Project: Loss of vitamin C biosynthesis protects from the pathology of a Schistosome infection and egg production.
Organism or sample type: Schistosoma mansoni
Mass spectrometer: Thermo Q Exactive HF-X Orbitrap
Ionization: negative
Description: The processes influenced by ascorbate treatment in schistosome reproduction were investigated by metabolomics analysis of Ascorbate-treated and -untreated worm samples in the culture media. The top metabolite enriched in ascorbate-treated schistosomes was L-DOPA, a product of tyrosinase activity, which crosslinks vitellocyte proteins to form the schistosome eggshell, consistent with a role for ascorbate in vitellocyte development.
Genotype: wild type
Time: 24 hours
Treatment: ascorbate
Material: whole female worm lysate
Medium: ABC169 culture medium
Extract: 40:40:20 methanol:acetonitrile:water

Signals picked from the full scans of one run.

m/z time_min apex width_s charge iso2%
215.033 6.62 1.1e7 12 1 32
168.836 6.62 8.9e6 27 - -
217.003 6.62 4.2e6 12 1 -
201.026 6.62 4.0e6 12 1 14
89.025 6.66 2.0e7 10 - -
141.017 6.69 2.0e7 17 - -
180.067 6.69 1.8e7 10 1 -
255.233 6.69 1.5e7 18 1 -
283.264 6.69 1.0e7 26 1 -
156.991 6.69 5.0e6 17 1 7
233.017 6.71 8.7e6 8 - -
119.035 6.73 1.5e7 12 - -
155.002 6.73 9.2e6 15 - -
189.041 6.73 8.9e6 7 1 1
114.056 6.75 3.3e7 18 - -
89.025 6.77 1.2e7 6 - -
141.017 6.79 1.6e7 7 - -
89.025 6.81 1.7e7 15 - -
141.017 6.89 1.4e7 7 - -
217.049 6.89 6.3e6 8 1 32
226.997 6.89 5.0e6 9 - -
181.072 6.89 3.8e6 9 1 -
119.035 6.91 1.2e7 8 - -
155.002 6.92 1.0e7 8 - -
135.971 6.92 3.2e6 8 1 -
89.025 6.94 1.5e7 9 - -
217.030 6.96 1.5e7 9 - -
89.024 7.02 1.6e7 5 1 -
89.025 7.04 1.4e7 3 1 -
119.035 7.04 1.2e7 7 - -
121.030 7.04 4.8e6 6 - -
114.056 7.06 2.0e7 21 - -
88.040 7.06 8.1e6 5 - -
179.056 7.06 5.0e6 6 - -
89.024 7.08 1.4e7 6 1 -
119.035 7.10 1.7e7 15 - -
233.017 7.10 8.1e6 36 - -
215.033 7.12 6.9e7 11 1 31
88.040 7.12 2.2e7 6 - -
367.106 7.12 7.9e6 26 1 3
105.019 7.12 3.8e6 9 1 -
166.023 7.12 3.2e6 13 - -
88.040 7.13 2.7e7 5 - -
89.025 7.13 1.3e7 6 - -
88.040 7.17 5.6e7 5 - -
88.040 7.19 7.7e7 5 - -
118.051 7.21 6.3e6 14 - -
226.997 7.21 4.0e6 10 - -
155.002 7.23 1.2e7 20 - -
135.030 7.23 3.4e6 5 1 -
135.971 7.23 3.1e6 9 - -
135.030 7.27 4.9e6 6 1 -
181.045 7.27 4.0e6 7 - -
88.040 7.29 1.5e8 6 1 -
242.080 7.34 2.2e7 9 1 1
88.040 7.36 2.5e8 3 1 -
316.117 7.36 1.5e7 12 1 -
118.051 7.38 2.1e7 10 1 -
179.056 7.38 6.8e6 9 - -
292.072 7.38 3.5e6 12 1 30
239.077 7.38 3.2e6 28 1 -
113.024 7.38 3.1e6 16 1 -
88.040 7.40 3.0e8 6 1 -
121.030 7.42 3.7e7 23 1 -
88.040 7.44 3.4e8 7 1 -
165.019 7.44 1.4e8 29 1 1
89.024 7.44 9.3e6 9 - -
121.030 7.46 2.5e7 5 1 -
89.044 7.46 1.0e7 6 1 -
166.023 7.47 1.0e7 8 1 -
114.056 7.51 1.0e7 11 - -
141.017 7.51 7.4e6 14 - -
89.044 7.53 3.5e6 5 - -
89.024 7.57 9.3e6 12 - -
96.970 7.61 4.5e6 8 - -
181.045 7.63 1.3e8 12 1 -
175.025 7.63 7.7e7 9 1 1
180.042 7.63 7.0e6 12 - -
90.019 7.63 3.3e6 17 - -
127.051 7.63 3.3e6 10 1 -
255.233 7.64 1.4e7 57 - -
145.062 7.66 8.0e7 6 1 -
119.035 7.66 1.3e7 28 - -
114.056 7.66 8.8e6 10 - -
128.035 7.66 7.2e6 26 - -
166.029 7.76 5.8e7 11 1 4
88.040 7.76 3.9e7 7 1 -
121.030 7.76 2.1e7 10 - -
155.002 7.76 1.3e7 20 - -
131.046 7.76 6.6e6 8 1 -
124.007 7.76 4.4e6 10 - -
141.017 7.78 5.9e6 20 - -
274.105 7.78 3.8e6 15 1 -
346.056 7.80 1.5e7 14 1 1
540.054 7.82 1.2e7 11 1 4
662.102 7.82 3.9e6 11 1 4
74.025 7.82 3.5e6 8 - -
146.046 7.83 3.9e7 8 1 1
88.041 7.83 2.7e7 5 1 -
306.077 7.85 3.7e7 11 1 4
131.046 7.85 6.4e6 7 - -
94.981 7.85 5.6e6 14 - -
146.046 7.87 3.7e7 8 1 -
214.049 7.91 1.3e7 7 - -
104.035 7.93 9.2e6 9 - -
74.025 7.99 3.4e6 7 - -
89.024 8.02 7.8e6 7 - -
90.019 8.02 4.3e6 3 - -
87.009 8.02 3.5e6 5 - -
94.981 8.02 3.5e6 6 - -
146.046 8.04 7.9e6 6 - -
165.019 8.04 3.2e6 14 - -
175.025 8.06 7.7e7 13 1 -
114.056 8.06 7.3e6 10 - -
365.063 8.06 4.2e6 8 1 3
242.080 8.06 3.8e6 9 1 -
371.083 8.06 3.5e6 9 - -
168.043 8.06 3.1e6 9 1 -
89.024 8.08 8.4e6 13 - -
346.056 8.14 2.5e7 10 1 -
146.046 8.14 2.0e7 3 - -
114.056 8.14 6.3e6 13 - -
274.105 8.14 5.7e6 10 - -
90.019 8.14 3.3e6 7 - -
401.130 8.16 7.3e6 9 1 3
341.109 8.16 5.1e6 9 1 2
102.056 8.16 3.5e6 5 - -
306.077 8.18 6.1e7 9 1 5
128.035 8.18 1.0e7 9 - -
88.040 8.20 1.6e7 7 1 -
146.046 8.25 9.1e7 8 1 1
102.056 8.25 7.7e6 7 1 -
243.062 8.25 3.9e6 7 1 3
128.035 8.27 9.7e6 6 1 -
132.030 8.29 1.5e7 8 - -
94.981 8.29 3.7e6 18 - -
88.040 8.31 1.5e7 19 - -
89.024 8.31 6.8e6 9 - -
88.041 8.35 1.4e7 5 - -
132.030 8.37 3.4e7 8 1 -
94.981 8.41 3.7e6 15 - -
119.035 8.42 1.2e7 25 - -
114.056 8.42 5.5e6 15 - -
94.981 8.42 3.4e6 3 - -
155.002 8.46 7.2e6 29 - -
110.985 8.52 9.3e6 6 - -
217.083 8.52 5.6e6 8 1 -
87.009 8.52 3.6e6 6 - -
78.959 8.54 7.5e6 6 - -
239.077 8.58 1.2e8 6 1 -
291.049 8.58 3.9e6 8 1 -
366.109 8.60 5.9e6 13 - -
110.985 8.60 4.9e6 5 1 -
179.056 8.62 2.0e8 10 1 1
215.033 8.62 3.0e7 11 1 31
367.106 8.62 2.3e7 11 1 3
161.046 8.62 1.6e7 9 1 -
180.060 8.62 1.2e7 9 1 1
87.009 8.62 6.4e6 10 1 -
243.062 8.62 4.6e6 9 1 -
283.030 8.62 4.2e6 13 1 5
88.040 8.63 8.2e6 11 - -
141.017 8.63 6.0e6 26 - -
165.019 8.65 1.6e8 13 1 1
121.030 8.65 3.9e7 5 1 -
121.030 8.69 3.4e7 5 1 -
96.970 8.69 1.4e7 8 - -
255.233 8.69 1.2e7 203 - -
203.067 8.69 4.1e6 8 1 -
233.078 8.69 3.7e6 11 1 -
168.991 8.69 3.3e6 7 - -
78.959 8.71 5.6e6 8 - -
121.030 8.73 2.7e7 3 1 -
96.970 8.73 1.2e7 5 - -
117.019 8.73 3.3e6 11 1 -
128.036 8.77 3.1e6 5 - -
121.030 8.79 2.2e7 3 - -
96.970 8.79 1.6e7 5 - -
155.002 8.79 7.1e6 58 - -
558.065 8.81 3.3e6 10 1 5
121.030 8.83 1.8e7 5 - -
78.959 8.83 7.5e6 6 - -
89.025 8.83 5.9e6 17 - -
229.012 8.83 3.8e6 11 - -
128.035 8.83 3.3e6 42 - -
333.060 8.84 1.2e7 9 1 2
121.030 8.88 1.7e7 9 - -
119.035 8.94 1.2e7 5 - -
168.991 8.98 3.5e6 9 1 -
96.970 9.00 2.1e7 15 - -
121.030 9.00 1.3e7 5 - -
78.959 9.02 9.8e6 11 - -
229.012 9.02 5.2e6 11 - -
606.074 9.04 1.5e7 14 1 5
78.959 9.05 1.6e7 7 - -
194.947 9.07 3.4e6 5 - -
96.970 9.09 4.7e7 8 1 1
78.959 9.09 1.9e7 9 - -
229.012 9.09 9.0e6 7 1 1
133.014 9.09 6.7e6 5 - -
117.019 9.11 7.1e6 8 1 -
78.959 9.13 1.7e7 6 - -
121.030 9.13 1.0e7 5 - -
89.024 9.13 5.2e6 13 - -
426.022 9.17 4.7e7 11 1 2
88.040 9.21 5.3e6 11 - -
119.035 9.23 9.8e6 5 - -
133.014 9.25 2.6e7 21 - -
96.970 9.26 1.5e7 7 - -
119.035 9.26 1.1e7 13 - -
89.024 9.32 5.2e6 15 - -
119.035 9.36 1.2e7 5 - -
145.014 9.38 3.5e6 8 1 -
119.035 9.46 1.2e7 9 - -
78.959 9.46 3.2e6 8 - -
89.024 9.48 5.2e6 16 - -
155.002 9.49 6.4e6 7 - -
133.014 9.51 6.9e7 8 1 1
236.988 9.51 4.8e6 9 1 3
121.030 9.53 1.2e7 18 1 -
115.004 9.53 5.0e6 7 1 -
166.023 9.53 4.3e6 10 - -
119.035 9.57 1.1e7 5 - -
121.030 9.57 1.0e7 5 1 -
96.970 9.63 4.9e6 10 - -
362.051 9.63 3.8e6 13 1 2
259.023 9.65 1.9e7 10 1 1
565.048 9.65 3.5e6 10 1 4
121.030 9.69 1.1e7 9 - -
89.024 9.71 4.4e6 13 - -
88.040 9.72 3.5e6 18 - -
121.030 9.80 7.5e6 5 - -
89.024 9.88 4.3e6 10 - -
78.959 9.94 3.3e6 16 - -
505.988 9.95 4.0e7 13 1 3
263.475 9.95 8.5e6 15 2 -
587.979 9.95 6.4e6 14 1 13
293.486 9.95 6.0e6 15 2 -
426.022 9.95 5.9e6 15 1 3
119.035 9.97 9.5e6 6 - -
119.035 10.03 1.2e7 6 - -
402.995 10.05 3.7e6 17 1 3
165.019 10.09 3.7e7 71 1 -
89.024 10.16 4.5e6 7 - -
119.035 10.18 1.1e7 6 - -
141.017 10.18 4.4e6 8 - -
96.960 10.26 1.2e7 3 - -
121.030 10.26 8.2e6 5 - -
184.986 10.30 7.1e6 16 - -
96.960 10.34 4.6e7 6 - -
89.024 10.34 3.9e6 18 - -
119.035 10.36 1.2e7 27 - -
282.953 10.40 3.8e6 12 1 4
96.960 10.43 8.7e7 3 1 6
96.960 10.47 1.1e8 5 1 4
194.928 10.47 4.4e7 8 1 9
174.937 10.47 3.3e6 13 - -
96.960 10.49 1.0e8 5 1 5
96.960 10.53 8.1e7 5 - -
191.020 10.68 8.9e6 5 - -
119.035 10.70 1.1e7 5 - -
275.018 10.74 3.6e6 13 1 2
442.017 10.78 5.0e6 13 1 2
111.009 10.80 3.5e6 5 - -
119.035 10.86 1.1e7 13 - -
111.009 10.88 5.2e6 7 - -
294.994 10.91 6.3e6 21 1 3
191.020 10.93 9.9e7 14 1 1
111.009 10.93 6.8e6 12 1 -
89.024 10.95 3.4e6 9 - -
119.035 11.01 1.1e7 5 - -
89.024 11.01 3.7e6 14 - -
119.035 11.11 1.0e7 6 - -
173.009 11.16 3.4e6 12 1 -
338.989 11.22 9.8e6 17 1 3
119.035 11.26 1.1e7 6 - -
121.030 11.26 6.7e6 5 - -
194.906 11.30 9.0e6 12 - -
119.035 11.32 1.1e7 6 - -
191.020 11.32 1.1e7 8 - -
119.035 11.41 1.1e7 7 - -
119.035 11.45 9.3e6 5 - -
521.983 11.53 3.6e6 13 1 4
116.929 11.55 4.9e6 22 - -
194.906 11.61 1.3e7 6 - -
119.035 11.61 1.1e7 7 - -
119.035 11.65 1.1e7 9 - -
121.030 11.68 6.8e6 5 - -
89.024 11.68 3.6e6 9 - -
194.906 11.72 1.7e7 17 - -
116.929 11.74 7.0e6 22 - -
121.030 11.76 6.6e6 5 - -
119.035 11.80 8.9e6 5 - -
119.035 11.97 9.1e6 5 - -
255.233 12.05 1.2e7 107 - -
116.929 12.05 8.6e6 6 - -
89.024 12.05 3.4e6 35 - -
119.035 12.09 8.7e6 5 - -
116.929 12.15 1.5e7 5 - -
145.098 12.15 9.6e6 20 1 -
134.895 12.15 3.8e6 8 - -
194.906 12.22 2.7e7 28 - -
116.929 12.22 1.5e7 7 - -
134.895 12.22 4.7e6 13 - -
195.906 12.22 4.2e6 9 1 -
272.883 12.22 3.2e6 30 - -
119.035 12.30 1.2e7 25 - -
173.104 12.41 3.7e6 5 - -
121.030 12.45 8.3e6 30 1 -
119.035 12.49 1.2e7 6 - -
116.929 12.49 6.6e6 8 - -
155.002 12.49 5.7e6 5 - -
119.035 12.53 1.1e7 11 - -
173.104 12.53 7.5e6 7 1 1
121.030 12.64 9.6e6 15 - -
141.017 12.66 6.9e6 31 - -
155.002 12.66 6.1e6 32 - -
179.014 12.66 3.8e6 34 - -
166.023 12.66 3.3e6 13 - -
119.035 12.68 1.2e7 5 - -
119.035 12.74 1.0e7 5 - -
121.030 12.76 8.0e6 7 - -
119.035 12.78 1.1e7 7 - -
166.023 12.82 3.3e6 10 - -
119.035 12.87 1.1e7 10 - -
89.024 12.87 3.3e6 5 - -
221.025 12.91 3.1e6 8 - -
166.023 12.93 3.3e6 9 - -
194.906 13.03 7.5e6 5 - -
121.030 13.03 7.2e6 7 - -
155.002 13.03 6.3e6 5 - -
141.017 13.03 5.8e6 7 - -
89.024 13.03 3.2e6 20 - -
119.035 13.05 1.0e7 6 - -
121.030 13.07 8.6e6 7 1 -
119.035 13.09 1.2e7 9 - -
221.025 13.11 3.0e6 7 - -
119.035 13.14 1.2e7 3 - -
119.035 13.20 1.0e7 9 - -
121.030 13.26 8.1e6 10 1 -
194.906 13.28 6.6e6 12 - -
221.025 13.28 3.3e6 10 - -
119.035 13.36 1.2e7 9 - -
119.035 13.39 1.1e7 8 1 80
221.025 13.39 3.4e6 13 - -
221.025 13.55 3.3e6 5 - -
221.025 13.67 3.5e6 7 - -
255.233 13.68 1.2e7 19 - -
121.030 13.68 7.9e6 12 - -
89.024 13.76 3.0e6 8 - -
221.025 13.78 3.6e6 6 - -
119.035 13.82 1.1e7 6 - -
221.025 13.84 3.8e6 6 - -
166.023 13.84 3.4e6 41 - -
121.030 13.86 9.3e6 20 - -
119.035 13.94 1.2e7 27 - -
255.233 13.94 9.7e6 13 - -
255.233 14.07 9.7e6 7 - -
221.025 14.19 3.9e6 23 - -
121.030 14.21 8.4e6 20 - -
179.014 14.26 4.8e6 7 - -
121.030 14.30 6.1e6 5 - -
119.035 14.32 1.0e7 3 - -
255.233 14.34 9.4e6 23 - -
119.035 14.38 1.1e7 6 - -
221.025 14.38 4.0e6 7 - -
119.035 14.44 1.1e7 5 - -
121.030 14.44 8.7e6 5 - -
179.014 14.46 5.4e6 15 - -
221.025 14.46 4.0e6 5 1 -
